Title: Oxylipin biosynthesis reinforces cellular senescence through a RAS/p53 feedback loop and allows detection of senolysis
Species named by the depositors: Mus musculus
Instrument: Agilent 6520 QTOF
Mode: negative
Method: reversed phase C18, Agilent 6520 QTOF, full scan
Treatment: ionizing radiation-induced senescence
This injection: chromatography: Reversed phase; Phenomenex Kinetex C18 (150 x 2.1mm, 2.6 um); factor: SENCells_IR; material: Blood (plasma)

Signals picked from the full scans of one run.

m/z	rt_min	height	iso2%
474.388	30.40	4.8e3	-
846.670	30.40	2.6e3	-
851.480	30.40	2.4e3	-
199.165	30.45	2.8e3	-
834.530	30.45	2.5e3	-
839.568	30.50	4.0e3	-
755.545	30.50	2.4e3	-
229.175	30.50	2.4e3	-
778.563	30.52	4.5e3	-
805.587	30.55	5.0e3	-
763.577	30.55	4.2e3	-
858.615	30.55	4.2e3	-
586.332	30.55	2.5e3	-
764.528	30.59	4.7e3	-
110.986	30.59	2.6e3	-
239.062	30.61	4.0e3	-
752.327	30.61	3.2e3	-
776.594	30.61	2.5e3	-
199.168	30.61	2.4e3	-
779.574	30.66	2.9e3	-
859.617	30.66	2.5e3	-
381.369	30.69	3.2e3	-
200.120	30.71	2.4e3	-
665.299	30.76	3.3e3	-
213.147	30.77	3.3e3	-
844.589	30.81	3.0e3	-
1035.990	30.87	9.7e3	-
155.104	30.89	2.6e3	-
579.526	30.89	2.3e3	-
664.293	30.91	9.4e3	-
737.540	30.91	2.9e3	-
654.255	30.91	2.3e3	-
762.584	30.96	4.0e4	8
655.424	30.96	3.2e3	-
688.547	30.98	3.5e4	6
141.050	30.98	3.2e3	-
794.570	30.99	2.9e3	-
761.581	31.01	8.2e4	-
767.387	31.01	2.9e3	-
843.590	31.03	5.8e3	-
815.554	31.06	3.2e3	-
817.573	31.06	2.3e3	-
687.544	31.09	7.3e4	-
868.607	31.11	3.3e3	-
199.166	31.11	2.5e3	-
779.580	31.11	2.3e3	-
804.578	31.16	1.1e4	-
378.919	31.16	2.4e3	-
730.545	31.19	9.1e3	-
857.614	31.21	6.4e3	-
765.548	31.21	2.3e3	-
287.994	31.26	6.1e3	-
384.935	31.26	2.4e3	-
687.525	31.31	3.5e3	-
826.603	31.31	2.8e3	-
737.538	31.36	3.2e3	-
593.535	31.36	2.3e3	-
752.552	31.40	3.8e3	-
141.090	31.40	3.6e3	-
746.513	31.41	2.9e4	-
935.577	31.41	3.0e3	-
736.530	31.41	3.0e3	-
327.234	31.45	6.1e3	-
714.510	31.45	4.2e3	-
702.542	31.45	2.5e3	-
765.534	31.48	3.9e3	-
751.548	31.51	9.7e3	-
257.172	31.51	2.7e3	-
907.546	31.57	3.8e3	-
585.332	31.57	3.3e3	-
213.147	31.57	3.0e3	-
764.527	31.60	7.2e3	-
750.544	31.62	2.0e4	-
384.935	31.62	3.0e3	-
859.616	31.62	2.9e3	-
127.073	31.63	3.4e3	-
773.533	31.68	8.8e3	-
362.941	31.72	4.2e3	-
687.506	31.72	4.2e3	-
756.556	31.75	3.7e3	-
772.528	31.77	1.7e4	-
641.564	31.77	3.9e3	-
865.593	31.77	2.5e3	-
838.561	31.78	6.1e3	-
775.620	31.82	4.2e3	-
755.551	31.82	2.6e3	-
760.516	31.83	3.6e3	-
141.052	31.85	3.1e3	-
747.623	31.87	5.3e3	-
811.533	31.87	3.7e3	-
91.022	31.90	9.2e3	-
1033.988	31.92	2.6e5	-
850.473	31.92	4.9e3	-
776.432	31.92	3.7e3	-
87.009	31.95	5.0e3	-
701.548	31.95	4.5e3	-
165.041	31.97	4.7e3	-
878.504	31.97	4.4e3	-
720.499	31.97	3.7e3	-
213.148	31.97	3.2e3	-
